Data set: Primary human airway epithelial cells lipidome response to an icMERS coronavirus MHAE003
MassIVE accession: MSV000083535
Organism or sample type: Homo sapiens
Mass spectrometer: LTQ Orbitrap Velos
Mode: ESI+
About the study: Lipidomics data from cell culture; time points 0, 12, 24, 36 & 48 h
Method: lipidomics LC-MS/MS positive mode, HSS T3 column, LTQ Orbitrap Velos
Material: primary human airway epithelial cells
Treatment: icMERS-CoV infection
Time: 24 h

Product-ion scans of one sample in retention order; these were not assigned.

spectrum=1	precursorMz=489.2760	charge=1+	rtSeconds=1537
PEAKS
433.3820   100
471.5201   26
415.3768   14
434.0655   6
359.2849   6

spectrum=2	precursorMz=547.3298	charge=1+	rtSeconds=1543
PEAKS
529.5915   100
487.4990   39
528.6484   30
530.5634   26
489.5288   22
488.5045   13
491.4671   12
501.6010   11
485.5597   10
503.5521   9

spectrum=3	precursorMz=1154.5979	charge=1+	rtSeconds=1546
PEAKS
1068.0116   100
1137.9015   97
1123.2922   86
1032.1125   81
307.3231   80
1118.8741   69
1110.7590   53
1070.6099   44
1108.7400   44
1116.7997   42

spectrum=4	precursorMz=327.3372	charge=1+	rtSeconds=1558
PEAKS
251.0859   100
271.3150   45
297.7054   33
201.2028   31
270.3176   26
175.1526   23
201.9547   22
215.2705   21
133.0653   17
300.1341   15

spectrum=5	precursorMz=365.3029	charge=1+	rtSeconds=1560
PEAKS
309.3680   100
97.1122   96
243.2811   68
239.2979   65
291.3610   52
137.1364   27
149.1606   24
163.1962   22
225.2794   22
155.1933   20

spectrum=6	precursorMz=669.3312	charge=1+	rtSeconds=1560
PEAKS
613.2693   100
369.1828   72
669.3317   42
557.2065   34
181.0260   9
301.1564   9
313.1201   7
245.0938   3
501.1447   3
283.1096   3

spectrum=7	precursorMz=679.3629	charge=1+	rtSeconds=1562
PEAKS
184.1929   100
661.7137   42
567.6666   31
623.6401   24
662.7307   16
647.8015   14
660.7717   12
566.7141   12
619.6556   12
621.6531   11

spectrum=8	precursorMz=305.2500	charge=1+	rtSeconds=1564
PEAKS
165.1981   100
175.1672   95
203.1727   77
217.2737   56
151.1703   49
248.9485   23
179.1233   22
235.2756   14
139.1739   8
203.8056   7

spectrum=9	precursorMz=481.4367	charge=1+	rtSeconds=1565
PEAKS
425.4769   100
421.4737   50
435.6826   36
407.4587   23
436.6590   19
448.7781   17
363.2537   16
408.4558   16
364.4362   13
123.1497   12

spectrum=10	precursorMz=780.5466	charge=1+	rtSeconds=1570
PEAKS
763.7341   100
171.1593   61
721.7096   28
762.9036   18
487.4496   9
431.4759   8
761.9174   5
597.7712   5
171.7969   4
667.6691   4

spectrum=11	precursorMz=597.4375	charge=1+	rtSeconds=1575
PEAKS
580.5992   100
579.6804   19
578.7452   6
537.5674   5
539.6648   4
581.5952   3
541.5228   3
523.6425   3

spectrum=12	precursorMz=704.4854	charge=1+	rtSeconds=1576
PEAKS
184.1590   100
686.7207   10
591.6102   5
592.6320   5
685.8154   4
646.7039   3
